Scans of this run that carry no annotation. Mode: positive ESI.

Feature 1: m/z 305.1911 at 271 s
263.146(6)
262.106(7)
258.155(6)
245.168(14)
240.147(8)
228.097(7)
187.084(7)
181.108(14)
180.104(100)
166.091(15)
162.093(9)
160.038(6)
157.069(7)
145.104(6)
139.090(6)
138.094(13)
136.119(6)
124.078(12)
122.099(9)
121.090(10)
120.083(17)
108.082(7)

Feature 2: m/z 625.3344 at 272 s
625.338(41)
623.300(8)
623.041(8)
622.045(38)
609.348(10)
607.311(9)
589.321(9)
565.317(13)
502.268(12)
500.245(13)
470.272(29)
469.264(21)
468.259(17)
465.232(8)
464.231(22)
346.180(11)
345.186(39)
344.178(100)
343.172(75)
299.115(9)
180.104(13)
136.079(8)

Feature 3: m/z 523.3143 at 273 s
393.226(29)
273.133(30)
243.129(42)
239.142(29)
228.132(27)
211.111(32)
195.127(24)
181.101(37)
180.104(84)
178.121(23)
177.116(42)
173.079(27)
166.089(24)
159.095(29)
155.073(37)
137.094(25)
137.063(45)
133.087(100)
130.069(26)
120.082(32)
111.047(24)
95.053(24)

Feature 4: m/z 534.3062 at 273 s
437.247(37)
393.219(100)
349.186(36)
306.172(33)
305.161(78)
287.154(33)
261.137(90)
217.107(44)
199.091(33)
195.125(32)
180.105(47)
177.117(32)
173.082(40)
168.102(35)
155.074(33)
137.061(40)
133.088(73)
131.071(34)
120.080(48)
111.046(43)
110.074(44)
99.047(43)

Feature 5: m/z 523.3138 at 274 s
340.125(22)
327.206(21)
325.128(20)
314.160(24)
305.189(22)
239.154(38)
210.094(22)
202.067(20)
199.104(39)
180.106(67)
177.114(28)
159.096(20)
157.086(21)
156.068(21)
155.073(40)
151.099(36)
150.094(20)
137.063(37)
133.089(100)
129.105(21)
120.085(26)
111.045(34)

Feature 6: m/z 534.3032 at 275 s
532.294(31)
437.247(49)
393.217(85)
349.191(79)
305.163(44)
280.098(43)
261.135(100)
239.154(33)
228.103(35)
217.107(41)
199.101(44)
183.110(35)
180.101(41)
177.113(38)
173.128(33)
170.058(31)
166.085(30)
156.077(30)
139.045(40)
136.078(46)
133.089(55)
126.092(34)

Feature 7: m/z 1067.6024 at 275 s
1067.604(100)
1054.444(2)
678.294(2)
649.226(2)
555.142(2)
542.305(2)
419.226(2)
332.189(2)
309.185(2)
308.087(2)
305.200(2)
283.181(2)
243.123(2)
239.158(3)
227.092(2)
187.108(2)
180.101(2)
177.114(3)
155.072(2)
138.056(3)
133.088(6)
120.082(2)

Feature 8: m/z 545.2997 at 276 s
545.294(100)
543.293(18)
543.276(25)
542.791(38)
542.281(30)
421.213(36)
393.217(17)
331.128(13)
305.164(26)
293.194(13)
287.128(15)
277.102(16)
261.130(21)
217.103(13)
180.105(24)
177.117(14)
155.073(18)
149.060(15)
133.085(21)
111.044(16)
110.074(13)
99.046(12)

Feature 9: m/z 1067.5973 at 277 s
1067.598(100)
1056.281(4)
1053.352(5)
592.234(4)
569.754(4)
554.289(4)
548.262(4)
479.255(4)
447.133(5)
397.179(4)
391.213(4)
287.154(5)
270.098(4)
237.130(4)
229.163(4)
180.104(12)
177.118(5)
173.085(4)
155.071(7)
133.086(4)
131.067(4)
127.084(4)

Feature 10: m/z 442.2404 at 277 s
426.247(9)
318.160(7)
317.153(31)
302.160(11)
301.158(100)
299.143(14)
283.148(12)
275.180(5)
241.136(10)
229.135(11)
228.127(8)
227.121(7)
180.104(15)
168.102(17)
166.088(8)
154.088(11)
152.071(26)
151.059(5)
150.057(33)
136.078(6)
134.060(7)
126.096(6)

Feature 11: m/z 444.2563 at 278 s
444.257(15)
426.243(8)
319.169(6)
318.157(4)
317.153(15)
302.161(21)
301.158(100)
299.143(7)
293.188(6)
283.148(9)
241.136(8)
229.135(14)
228.127(7)
227.120(6)
180.105(5)
168.104(14)
166.087(8)
154.088(8)
152.072(22)
150.056(10)
134.062(7)
126.092(5)

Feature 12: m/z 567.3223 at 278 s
565.803(18)
565.294(32)
564.801(100)
564.297(64)
437.238(39)
423.216(18)
393.214(27)
349.187(43)
339.162(16)
287.156(20)
277.098(16)
261.130(18)
217.105(18)
199.100(18)
180.104(34)
177.115(20)
168.097(16)
167.076(17)
155.071(15)
133.088(44)
120.086(15)
111.046(21)

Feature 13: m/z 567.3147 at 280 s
567.311(100)
565.802(8)
565.303(29)
564.800(31)
564.296(41)
481.260(12)
437.241(18)
393.216(11)
391.193(7)
361.170(9)
349.188(14)
331.181(9)
317.179(8)
305.159(13)
275.104(8)
261.135(16)
198.129(7)
180.105(18)
164.072(7)
156.078(8)
133.086(18)
120.083(9)

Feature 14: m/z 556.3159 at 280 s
481.268(33)
437.242(34)
433.244(36)
433.197(31)
393.210(49)
349.189(79)
309.111(35)
305.157(49)
265.153(25)
263.112(32)
261.132(65)
239.155(47)
217.107(47)
185.126(36)
180.105(100)
177.117(28)
173.082(41)
159.092(27)
155.073(25)
150.098(27)
136.078(26)
133.088(34)

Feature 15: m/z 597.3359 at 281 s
597.335(100)
481.274(8)
473.252(39)
472.250(99)
471.275(18)
470.270(60)
393.213(14)
346.185(15)
345.184(78)
344.173(20)
292.102(16)
291.138(9)
290.139(10)
274.087(13)
261.134(13)
243.123(12)
182.082(16)
180.103(24)
177.116(8)
166.089(20)
136.075(8)
133.088(24)

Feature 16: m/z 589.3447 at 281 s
587.304(27)
586.808(80)
586.305(100)
570.293(18)
437.240(23)
393.215(28)
375.209(21)
287.149(25)
263.145(27)
261.138(27)
243.126(20)
217.122(35)
195.122(21)
180.103(31)
177.115(32)
173.135(19)
166.090(18)
155.070(22)
137.060(18)
134.088(21)
133.089(66)
111.046(26)

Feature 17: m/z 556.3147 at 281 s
538.195(35)
481.264(32)
437.242(64)
393.216(49)
387.119(32)
349.182(35)
323.057(33)
305.162(49)
297.131(30)
279.076(29)
261.132(71)
251.155(32)
243.129(28)
213.118(55)
201.123(36)
180.104(100)
177.116(50)
166.087(41)
164.070(29)
137.059(32)
136.080(30)
120.083(40)

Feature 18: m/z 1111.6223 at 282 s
1111.628(100)
1100.092(6)
731.273(6)
680.254(6)
649.235(6)
607.258(6)
589.319(6)
492.221(6)
450.263(6)
399.152(6)
363.187(6)
341.160(6)
326.198(6)
305.194(9)
289.073(7)
207.073(8)
199.101(7)
198.141(6)
180.108(8)
177.108(7)
155.070(14)
149.073(6)

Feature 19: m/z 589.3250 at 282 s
589.321(100)
587.310(23)
586.813(50)
586.309(33)
481.269(6)
466.193(7)
437.245(12)
393.211(9)
349.184(10)
305.182(8)
305.157(13)
287.148(8)
277.102(8)
261.137(8)
243.126(8)
180.104(21)
177.114(14)
166.088(7)
155.071(9)
137.060(7)
133.087(18)
111.044(8)

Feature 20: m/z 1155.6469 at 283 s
1155.643(100)
1151.708(3)
463.243(2)
305.185(3)
299.129(2)
292.109(3)
287.145(3)
265.165(2)
245.134(2)
243.121(2)
227.106(2)
221.144(3)
191.090(2)
180.102(2)
178.123(3)
177.111(4)
173.082(3)
155.071(5)
137.062(2)
133.088(4)
131.072(2)
111.041(3)

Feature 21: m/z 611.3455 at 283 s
611.342(100)
609.333(58)
608.834(16)
608.320(20)
487.276(16)
486.262(65)
484.249(24)
471.275(35)
470.269(54)
468.253(16)
346.188(43)
345.186(94)
344.173(80)
343.169(36)
306.197(14)
306.118(22)
182.082(27)
180.104(29)
177.113(13)
164.071(17)
138.099(13)
133.088(36)

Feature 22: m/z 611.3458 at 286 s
611.342(100)
609.328(18)
608.819(11)
608.320(9)
591.322(8)
488.263(5)
487.264(20)
486.263(57)
485.253(5)
484.247(5)
472.273(6)
471.271(20)
470.267(73)
468.249(6)
466.232(5)
346.184(16)
345.181(73)
344.172(38)
343.166(33)
180.103(7)
166.086(8)
133.086(6)

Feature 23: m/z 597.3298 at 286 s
597.332(23)
473.249(10)
472.247(23)
471.273(5)
470.268(8)
437.242(2)
346.188(3)
345.182(13)
305.160(2)
295.096(2)
294.094(6)
293.101(13)
292.097(100)
274.085(4)
243.121(2)
214.065(3)
200.049(3)
181.104(2)
180.102(11)
166.087(3)
133.086(5)
120.079(2)

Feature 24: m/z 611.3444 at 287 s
611.342(100)
609.327(27)
608.813(7)
608.316(7)
591.323(9)
487.264(23)
486.261(69)
484.240(6)
472.273(5)
471.270(24)
470.267(96)
469.252(7)
468.248(9)
466.233(6)
437.237(4)
347.187(5)
346.183(31)
345.181(100)
344.173(50)
343.166(52)
180.101(9)
166.086(11)

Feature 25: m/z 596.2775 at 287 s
594.312(2)
473.252(4)
472.247(13)
471.263(2)
470.266(7)
470.179(2)
346.178(2)
345.182(9)
294.094(4)
293.099(14)
292.097(100)
290.136(2)
274.085(6)
256.073(2)
214.064(3)
200.049(2)
181.102(2)
180.102(10)
177.114(2)
134.093(1)
133.087(4)
120.082(2)

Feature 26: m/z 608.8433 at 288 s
592.324(6)
591.320(12)
565.299(6)
487.265(14)
486.261(74)
485.252(12)
484.247(10)
471.269(26)
470.266(89)
469.257(10)
468.248(18)
466.238(10)
437.233(7)
346.183(17)
345.180(100)
344.173(81)
343.166(66)
305.157(7)
285.156(5)
180.099(13)
166.086(11)
133.086(6)

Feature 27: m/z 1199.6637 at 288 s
1199.657(100)
1154.820(3)
882.399(3)
655.188(3)
428.186(3)
419.233(3)
371.235(4)
353.222(3)
331.177(7)
313.175(3)
309.195(3)
243.123(3)
225.116(3)
219.126(4)
205.103(4)
180.097(5)
177.113(5)
155.071(4)
134.087(3)
133.086(3)
99.051(3)
89.057(3)

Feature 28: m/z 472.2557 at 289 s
472.256(18)
456.141(7)
454.238(4)
348.172(18)
347.171(100)
346.176(4)
345.180(16)
329.157(3)
327.099(8)
309.086(20)
302.171(5)
301.168(13)
299.104(5)
291.076(9)
281.090(4)
263.085(4)
255.072(5)
182.091(5)
180.103(11)
168.076(10)
166.082(3)
126.092(7)

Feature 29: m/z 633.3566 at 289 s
631.835(13)
631.332(52)
630.833(67)
630.331(51)
609.318(14)
512.242(14)
511.233(13)
467.242(26)
437.242(16)
394.210(14)
393.211(21)
350.176(13)
345.169(14)
344.172(55)
343.165(100)
305.158(22)
289.156(13)
261.130(28)
180.102(37)
177.111(22)
133.086(64)
111.046(13)

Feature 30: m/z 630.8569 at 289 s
608.318(31)
481.265(24)
467.236(25)
437.234(28)
393.211(38)
349.185(46)
344.165(23)
343.163(39)
331.172(16)
327.202(19)
305.162(28)
287.146(22)
261.133(25)
243.124(31)
217.103(31)
215.136(18)
180.106(36)
177.110(36)
166.090(19)
155.071(34)
133.085(100)
111.045(20)

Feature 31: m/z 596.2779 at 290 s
596.282(5)
594.229(10)
472.242(16)
470.264(17)
345.176(18)
303.080(5)
302.080(10)
294.098(9)
293.100(7)
292.096(100)
275.183(8)
274.085(18)
270.157(6)
227.108(6)
200.046(5)
180.145(7)
180.100(31)
168.075(5)
166.083(13)
149.066(7)
133.087(8)
120.080(13)

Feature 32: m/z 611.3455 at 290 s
611.344(93)
609.325(2)
593.334(3)
488.266(4)
487.262(23)
486.259(76)
484.244(2)
472.269(5)
471.267(31)
470.265(100)
347.183(3)
346.183(20)
345.181(92)
344.172(5)
319.166(2)
303.168(2)
180.100(6)
166.085(9)
142.086(6)
133.085(3)
126.090(3)
124.076(6)

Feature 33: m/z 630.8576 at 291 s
608.825(34)
525.299(59)
485.243(37)
481.261(59)
437.232(92)
393.207(80)
349.180(69)
344.174(33)
343.167(83)
305.156(74)
294.096(44)
287.147(32)
261.129(45)
217.104(50)
180.100(47)
177.112(78)
166.082(45)
155.073(33)
137.057(37)
133.085(100)
129.102(36)
120.082(41)

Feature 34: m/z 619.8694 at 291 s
540.007(34)
525.286(31)
481.266(62)
455.989(22)
437.232(64)
393.205(51)
375.204(22)
371.230(26)
349.185(30)
331.170(49)
327.202(22)
305.156(34)
287.146(26)
261.133(42)
243.121(37)
239.146(25)
199.095(33)
180.100(28)
177.112(61)
155.070(22)
134.090(22)
133.085(100)

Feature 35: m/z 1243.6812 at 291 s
1243.681(100)
1241.136(4)
868.300(4)
653.355(4)
625.296(3)
491.174(3)
465.273(4)
463.242(5)
452.673(4)
419.230(4)
371.221(5)
331.160(5)
226.065(3)
182.046(3)
180.096(5)
177.109(6)
175.095(4)
173.080(5)
155.065(5)
141.048(3)
133.085(19)
78.078(4)

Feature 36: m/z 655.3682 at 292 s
653.342(54)
652.845(96)
652.342(100)
525.295(19)
481.264(29)
438.229(19)
437.232(50)
393.206(35)
349.175(43)
333.140(20)
307.166(35)
305.156(49)
261.129(29)
256.076(20)
243.119(25)
228.133(21)
217.103(31)
180.100(26)
177.114(28)
175.093(24)
133.084(68)
111.043(22)

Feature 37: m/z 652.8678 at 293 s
525.284(25)
481.264(57)
477.235(22)
437.232(52)
393.207(53)
331.175(25)
327.202(22)
305.153(45)
287.148(35)
261.128(28)
239.145(29)
229.109(25)
217.107(28)
215.138(22)
213.124(24)
199.101(22)
195.120(30)
180.101(49)
177.109(31)
173.078(27)
155.068(49)
133.086(100)

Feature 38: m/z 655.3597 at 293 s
655.352(100)
653.837(4)
653.343(17)
652.840(18)
652.344(18)
525.287(5)
481.267(6)
437.238(10)
393.215(7)
349.182(7)
329.147(4)
327.195(5)
305.157(10)
293.174(4)
287.149(4)
261.129(7)
228.126(4)
189.040(4)
180.102(8)
177.111(9)
176.101(5)
133.086(12)

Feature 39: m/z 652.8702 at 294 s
651.322(28)
525.287(26)
481.266(58)
437.236(58)
393.212(51)
349.182(70)
305.157(61)
279.139(21)
261.129(37)
221.136(24)
217.104(32)
199.141(30)
180.104(48)
177.113(42)
166.084(22)
156.076(22)
144.079(21)
136.076(33)
134.087(26)
133.087(100)
131.071(22)
113.059(29)

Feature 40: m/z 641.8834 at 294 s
640.334(11)
639.330(35)
638.328(42)
515.241(4)
514.248(10)
513.244(16)
481.263(4)
471.262(10)
470.262(24)
469.255(11)
468.251(4)
437.240(6)
393.209(5)
349.185(6)
347.177(9)
346.178(41)
345.176(96)
344.171(100)
343.166(31)
283.171(4)
177.112(4)
133.086(10)

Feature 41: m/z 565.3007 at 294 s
565.296(35)
563.343(7)
471.262(13)
470.263(29)
442.232(68)
441.210(9)
440.216(28)
423.190(8)
397.233(24)
346.185(9)
345.229(8)
345.180(51)
274.151(9)
273.153(24)
272.151(100)
271.143(48)
262.085(22)
257.130(10)
244.074(9)
227.156(8)
180.101(40)
166.084(10)

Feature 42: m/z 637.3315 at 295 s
637.329(43)
514.248(1)
513.245(6)
512.242(21)
471.267(2)
470.263(9)
469.260(30)
468.253(3)
396.229(1)
346.180(5)
345.178(40)
344.785(2)
344.177(100)
343.168(68)
329.151(2)
285.160(1)
271.145(3)

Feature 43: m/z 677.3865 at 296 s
675.855(37)
675.361(67)
674.857(100)
674.354(78)
481.264(37)
449.201(34)
437.239(44)
429.164(20)
393.211(28)
350.136(61)
262.132(22)
235.109(22)
217.101(28)
207.112(25)
195.126(19)
180.102(29)
177.114(47)
175.092(24)
137.059(23)
133.085(86)
129.103(22)
113.062(27)

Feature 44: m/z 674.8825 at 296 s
481.263(51)
437.238(62)
419.230(28)
393.207(48)
349.181(58)
331.174(27)
305.154(69)
303.163(31)
287.149(32)
283.177(27)
262.137(28)
261.134(58)
243.124(26)
217.106(34)
201.120(26)
195.118(29)
180.102(56)
177.113(63)
175.091(33)
155.070(34)
137.062(32)
133.085(100)

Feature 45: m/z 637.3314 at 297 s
637.330(35)
513.247(4)
512.243(11)
471.266(1)
470.264(5)
469.260(16)
468.253(2)
346.181(3)
345.179(22)
344.177(100)
343.168(42)
329.152(1)
271.145(2)

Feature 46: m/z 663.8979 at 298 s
503.255(33)
481.261(77)
467.247(33)
437.240(38)
393.210(58)
375.206(28)
349.188(43)
344.173(25)
334.140(32)
331.170(36)
305.161(54)
287.148(35)
261.127(36)
221.138(32)
199.103(28)
187.110(29)
180.102(100)
177.112(73)
166.086(29)
155.075(37)
151.096(25)
133.086(96)

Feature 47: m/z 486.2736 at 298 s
486.273(26)
484.285(2)
363.194(3)
362.192(21)
361.189(100)
360.195(2)
359.194(6)
349.139(3)
346.143(2)
345.145(8)
344.179(2)
343.177(10)
301.167(2)
210.122(2)
197.108(2)
196.109(6)
182.092(6)
180.103(3)
178.098(5)
168.064(2)
164.083(2)
138.091(1)

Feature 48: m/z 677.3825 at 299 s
675.365(40)
674.862(35)
674.356(46)
481.254(21)
437.239(41)
419.221(20)
375.198(18)
349.182(19)
295.120(18)
294.113(21)
287.147(27)
243.124(18)
199.095(23)
188.071(18)
180.101(37)
177.112(71)
175.099(21)
155.070(36)
137.060(69)
133.086(100)
131.069(23)
111.043(27)

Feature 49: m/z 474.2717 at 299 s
474.272(9)
471.270(2)
347.137(2)
346.191(4)
346.129(3)
331.127(2)
197.120(1)
183.096(10)
182.093(100)
181.105(2)
180.101(8)
170.094(7)
169.103(2)
168.102(4)
165.048(1)
164.081(2)
150.094(1)
138.107(2)
136.087(16)
133.065(2)
126.092(2)
120.084(3)

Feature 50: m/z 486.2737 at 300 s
486.275(24)
484.283(22)
363.196(4)
362.192(20)
361.188(100)
360.201(23)
359.198(80)
358.189(4)
347.165(4)
345.147(9)
344.176(4)
343.176(7)
301.158(3)
299.176(4)
196.108(17)
182.089(6)
181.106(3)
180.104(11)
168.104(4)
167.090(3)
166.089(5)
156.078(3)

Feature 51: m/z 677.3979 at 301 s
675.329(13)
447.174(15)
397.248(13)
375.203(17)
366.194(15)
327.197(18)
297.126(17)
293.176(17)
287.150(21)
283.175(23)
258.120(13)
239.143(22)
185.164(13)
180.101(32)
177.111(52)
159.088(16)
155.070(28)
134.086(19)
133.087(100)
120.085(16)
113.063(19)
111.045(24)

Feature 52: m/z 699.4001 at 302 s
697.373(28)
696.871(38)
696.371(58)
569.325(20)
481.270(19)
393.209(33)
375.206(17)
349.186(20)
331.180(17)
305.161(23)
294.162(18)
243.130(27)
221.136(31)
199.097(38)
195.124(17)
180.101(26)
177.114(54)
175.096(20)
137.061(20)
136.075(17)
133.087(100)
131.069(19)

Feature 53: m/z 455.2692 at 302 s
455.267(14)
453.237(6)
415.317(6)
414.303(17)
331.187(18)
330.184(100)
312.171(6)
289.169(9)
288.173(21)
272.149(8)
271.145(26)
270.163(6)
253.130(6)
225.138(6)
180.103(25)
178.085(6)
165.103(12)
164.070(6)
163.089(9)
135.088(5)
126.094(9)
120.081(5)

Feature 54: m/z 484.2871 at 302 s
484.293(14)
468.266(3)
410.189(3)
362.186(5)
361.194(21)
360.205(13)
359.200(53)
359.152(4)
345.146(4)
228.169(3)
196.109(100)
184.108(9)
182.090(4)
180.104(15)
178.098(26)
166.092(7)
157.104(4)
156.081(8)
133.089(7)
126.092(4)
120.080(4)
110.070(5)

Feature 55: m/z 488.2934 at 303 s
488.295(18)
474.364(1)
361.193(1)
345.147(3)
293.190(1)
197.113(14)
196.110(100)
184.110(8)
180.104(5)
179.103(4)
178.099(28)
168.103(4)
160.089(2)
135.090(1)
110.073(7)

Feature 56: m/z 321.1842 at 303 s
303.172(6)
285.162(4)
276.180(6)
275.179(10)
261.163(6)
234.170(4)
233.167(13)
196.098(21)
180.107(3)
179.091(4)
178.088(32)
169.108(7)
168.104(56)
151.096(9)
150.093(100)
137.080(9)
136.077(75)
134.098(8)
126.092(18)
122.099(5)
109.086(8)
108.082(63)

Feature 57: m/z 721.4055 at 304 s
721.401(100)
719.378(20)
718.891(23)
718.392(15)
525.288(12)
481.259(12)
437.239(20)
399.176(14)
393.221(14)
375.210(13)
331.177(13)
321.182(23)
294.135(11)
243.128(11)
180.106(13)
177.111(33)
175.098(18)
168.104(17)
155.070(12)
151.098(11)
137.061(13)
133.087(56)

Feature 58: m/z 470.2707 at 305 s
470.271(52)
347.189(3)
346.188(21)
345.185(100)
344.176(8)
330.163(1)
304.177(1)
303.174(3)
286.164(2)
285.161(6)
272.154(3)
271.146(2)
194.083(3)
180.103(6)
178.087(3)
167.091(2)
166.087(12)
126.093(7)
124.077(2)
108.084(1)

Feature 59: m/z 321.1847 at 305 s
303.171(4)
293.189(2)
285.162(4)
275.179(8)
261.162(9)
233.166(8)
197.103(3)
196.098(31)
179.092(5)
178.087(42)
169.104(11)
168.103(70)
151.096(11)
150.093(100)
137.082(7)
136.077(74)
134.098(8)
132.082(3)
126.093(23)
122.097(5)
109.087(6)
108.082(79)

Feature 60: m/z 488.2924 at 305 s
488.293(20)
470.283(2)
361.190(4)
347.159(1)
346.154(2)
345.147(4)
344.174(1)
329.189(2)
198.114(1)
197.112(12)
196.110(100)
185.109(1)
184.110(7)
180.103(11)
179.101(3)
178.099(30)
168.102(6)
166.095(2)
160.085(3)
126.095(2)
111.075(1)
110.073(7)

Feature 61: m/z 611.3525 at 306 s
611.351(5)
595.345(5)
594.343(21)
593.340(51)
486.263(4)
470.261(5)
469.258(25)
468.255(100)
467.245(2)
466.237(2)
346.181(2)
345.180(9)
344.177(39)
343.168(15)
331.168(2)
330.158(2)
329.153(5)
302.161(2)
301.157(13)
289.157(3)
194.083(4)
180.103(3)

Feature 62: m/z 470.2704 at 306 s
470.270(47)
347.190(4)
346.187(24)
345.184(100)
344.177(7)
327.173(1)
304.176(1)
303.169(3)
286.166(2)
285.162(7)
272.153(4)
271.144(2)
194.082(3)
182.112(1)
181.110(1)
180.103(8)
178.086(3)
166.088(10)
152.073(1)
126.092(6)
124.077(1)

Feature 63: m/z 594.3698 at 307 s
594.369(27)
535.181(6)
533.186(16)
470.283(30)
469.286(62)
428.258(6)
397.232(6)
344.199(32)
343.194(6)
343.170(6)
321.191(6)
304.173(11)
303.172(100)
233.167(6)
181.103(6)
180.102(14)
179.115(6)
177.103(9)
168.103(8)
166.088(13)
126.092(8)
121.063(7)

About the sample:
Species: Homo sapiens
Acquired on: maXis
Study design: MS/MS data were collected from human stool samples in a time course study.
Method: maXis instrument, MS/MS
Material: stool
Project: Human Stool Study from Human Stool
Tags: Human, Time Course, Stool
